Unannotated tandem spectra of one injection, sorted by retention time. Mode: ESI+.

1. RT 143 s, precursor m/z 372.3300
128.147	6
130.050	12
251.125	6
259.156	16
260.247	33
291.240	9
309.264	39
312.296	15
314.313	16
327.207	90
328.071	12
329.033	7
335.162	8
336.281	59
337.339	14
340.275	15
344.049	10
354.199	73
355.236	59
356.156	100
356.994	11
368.117	7

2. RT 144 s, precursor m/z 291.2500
109.033	6
151.104	28
163.158	8
178.112	12
179.079	6
189.227	10
193.178	14
203.142	6
207.147	8
217.247	11
221.163	47
231.273	13
232.167	11
235.074	18
245.183	22
247.221	7
259.171	30
263.235	23
273.161	100
274.261	54
275.340	10
291.247	8

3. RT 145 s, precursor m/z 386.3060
144.885	12
167.133	12
178.213	13
234.196	14
240.850	15
259.209	22
281.891	16
308.149	12
325.692	13
331.347	14
361.395	11
369.221	100
377.407	12

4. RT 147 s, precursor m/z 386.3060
185.103	3
242.059	2
275.264	4
276.204	100
277.133	3
292.282	4
293.305	4
294.210	22
305.324	3
310.310	2
323.271	31
328.272	8
331.110	3
341.234	51
342.198	3
344.812	2
345.944	3
351.102	10
354.328	2
368.155	15
369.264	19
370.381	3

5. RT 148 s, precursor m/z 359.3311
172.067	2
278.329	9
287.230	3
294.348	4
296.271	32
314.214	100
315.105	4
341.293	15
342.170	6

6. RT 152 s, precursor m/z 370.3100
138.994	15
140.982	7
142.181	5
155.181	6
168.137	6
195.038	45
220.133	11
272.841	7
328.087	21
330.922	8
334.238	100
361.966	33

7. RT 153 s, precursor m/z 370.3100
194.192	7
199.125	5
204.226	5
298.222	6
307.262	29
311.220	5
314.132	15
316.272	5
317.196	10
321.250	6
324.091	7
328.123	9
329.087	20
332.308	13
334.194	100
339.326	8
349.810	6
352.319	44
353.184	27
354.805	13
360.795	10
362.253	11

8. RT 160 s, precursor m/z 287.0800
97.116	2
125.033	2
174.989	3
177.092	100
204.992	4
211.053	2
216.972	4
224.999	12
226.209	2
231.168	4
241.235	5
242.155	13
243.089	3
245.126	4
252.086	4
255.204	7
259.111	8
268.183	2
269.203	34
270.214	16
278.811	3

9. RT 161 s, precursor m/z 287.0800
177.024	100
187.051	3
188.983	4
223.002	5
224.922	5
227.098	5
241.205	3
242.111	4
243.023	3
245.967	3
255.164	5
259.144	10
269.124	32
270.181	8

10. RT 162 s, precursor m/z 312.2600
144.154	3
170.205	2
183.131	3
186.217	4
236.197	2
239.081	11
248.914	3
258.130	2
267.223	6
267.937	2
276.336	4
277.291	5
294.231	100
295.254	29
304.011	3

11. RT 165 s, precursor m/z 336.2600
113.039	5
194.078	22
204.925	28
206.021	27
208.236	6
222.222	6
223.114	11
224.154	22
234.050	6
236.216	7
250.956	7
273.050	15
276.115	5
277.120	5
280.219	7
291.288	42
301.237	15
313.361	5
318.283	88
319.183	100
320.142	5
327.701	36

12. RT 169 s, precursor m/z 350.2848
135.176	4
149.081	4
165.166	4
169.102	4
180.204	4
194.211	9
206.129	8
220.151	32
221.125	6
232.121	5
234.169	11
250.125	14
266.001	4
286.998	9
290.274	100
292.340	78
296.355	9
305.059	11
306.040	7
318.279	8
332.269	69
333.327	26

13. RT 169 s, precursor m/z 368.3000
142.051	13
169.088	2
198.114	100
234.115	3
236.167	3
262.183	3
290.178	20
308.188	3
318.174	6
327.085	2
336.185	3
350.200	31

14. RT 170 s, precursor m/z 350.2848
162.896	6
194.137	5
194.911	6
206.175	6
220.124	43
234.221	11
258.144	4
262.291	8
269.174	8
290.281	100
291.323	10
292.205	62
304.953	10
305.974	8
308.252	4
309.089	10
312.217	5
320.340	12
322.237	19
332.282	60
333.258	38
335.683	4

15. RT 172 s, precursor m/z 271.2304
98.977	65
99.003	49
109.928	53
130.111	52
147.923	65
154.889	54
208.974	100
225.164	69

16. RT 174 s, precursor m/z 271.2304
71.058	5
107.147	5
154.159	10
168.060	3
181.082	4
183.204	3
197.115	7
198.191	5
199.095	15
201.148	7
207.219	6
211.127	11
212.134	8
215.207	9
217.233	8
225.110	11
229.195	10
235.241	41
239.229	14
243.171	9
253.241	100
254.121	15

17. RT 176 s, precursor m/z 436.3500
229.040	24
230.067	3
261.176	5
294.348	4
321.887	3
323.030	10
323.827	4
324.962	3
350.826	5
364.205	3
373.300	5
376.212	3
378.201	3
379.243	7
380.173	16
391.271	100
391.958	4
400.375	5
407.382	3
418.000	19
419.048	9
427.344	6

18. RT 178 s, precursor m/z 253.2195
83.112	2
95.083	3
111.126	4
125.069	3
141.100	8
151.183	5
169.199	4
175.066	4
197.150	4
207.188	21
217.192	24
221.148	2
225.211	2
235.219	100
236.195	5

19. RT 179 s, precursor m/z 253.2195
125.087	4
127.153	7
135.132	2
137.144	3
141.117	8
151.060	5
155.156	4
165.214	2
175.068	5
177.037	3
179.220	4
197.086	5
207.106	23
217.219	21
221.277	2
225.089	2
235.197	100
236.203	4

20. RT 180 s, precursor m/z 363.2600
99.119	26
149.003	15
183.091	3
232.276	3
247.001	62
249.166	5
252.262	3
265.094	11
274.246	4
283.223	4
291.127	7
303.174	5
307.113	3
316.244	29
317.268	16
318.289	100
327.033	3
331.165	6
332.292	12
345.214	18
346.136	12
347.341	4

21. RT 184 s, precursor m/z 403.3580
277.149	2
279.881	5
298.283	7
315.339	4
316.316	100
317.172	9
320.397	7
329.315	4
347.228	4
383.971	3
385.235	28
386.396	9

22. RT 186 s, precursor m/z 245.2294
95.100	8
109.090	16
119.132	17
121.151	33
123.141	9
133.169	57
135.177	38
137.140	11
147.079	64
149.076	54
151.152	10
161.076	100
163.100	63
165.132	4
171.130	8
175.154	98
185.196	4
187.123	12
189.180	56
203.174	32
207.233	5
230.209	6

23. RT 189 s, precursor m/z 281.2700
135.122	2
137.140	3
149.121	2
155.093	7
163.202	3
166.166	3
179.186	3
184.171	2
185.233	3
197.227	3
199.170	2
207.220	3
222.245	2
225.195	2
235.234	4
245.178	13
246.230	45
249.159	4
263.207	52
264.200	100
264.829	3

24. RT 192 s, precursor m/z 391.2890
113.069	34
148.928	76
166.960	21
261.065	21
278.125	4
279.113	100
346.350	3
373.215	5
374.111	4

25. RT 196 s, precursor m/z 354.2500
103.076	100
112.128	4
121.928	4
154.907	3
188.875	3
198.965	3
203.184	3
237.756	4
253.764	3
318.267	4
321.925	8
330.925	22
331.919	6
336.224	43

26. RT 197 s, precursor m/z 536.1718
149.046	51
167.057	22
178.908	2
204.034	2
213.122	2
214.132	2
219.106	2
221.087	5
223.066	9
239.097	6
256.080	2
281.054	42
299.065	100
322.125	2
341.021	6
344.980	19
359.032	18
415.041	45
418.234	2
438.107	2
503.107	3
536.177	3

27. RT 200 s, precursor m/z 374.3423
141.055	3
157.055	3
193.162	3
199.167	3
239.178	4
276.208	5
283.061	3
284.250	3
290.144	2
293.260	11
301.084	5
303.165	3
311.297	24
318.198	7
329.103	100
330.118	6
333.242	4
342.196	6
343.079	4
355.942	2
356.977	12
357.954	3

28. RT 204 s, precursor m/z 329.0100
98.985	100
116.055	2
158.155	4
174.994	23
176.991	14
251.003	3
253.000	5
268.268	3
311.307	2

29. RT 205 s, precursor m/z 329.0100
174.974	13
176.997	5
250.981	46
252.947	100
311.243	14

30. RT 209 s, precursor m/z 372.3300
172.115	12
241.193	9
242.197	19
259.188	23
260.213	28
265.120	7
291.206	8
313.275	10
315.210	9
316.217	14
317.171	32
326.341	19
327.123	100
328.205	13
329.986	11
334.317	31
336.296	12
340.313	8
354.266	38
355.299	90
356.198	98
357.163	8

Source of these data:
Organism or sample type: Mus musculus
MS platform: LTQ Orbitrap Velos
Preparation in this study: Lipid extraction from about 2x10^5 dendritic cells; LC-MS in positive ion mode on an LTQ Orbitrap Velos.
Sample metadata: time: 0 h; material: dendritic cells; treatment: untreated; method: lipidomics, positive mode, LTQ Orbitrap Velos
Study: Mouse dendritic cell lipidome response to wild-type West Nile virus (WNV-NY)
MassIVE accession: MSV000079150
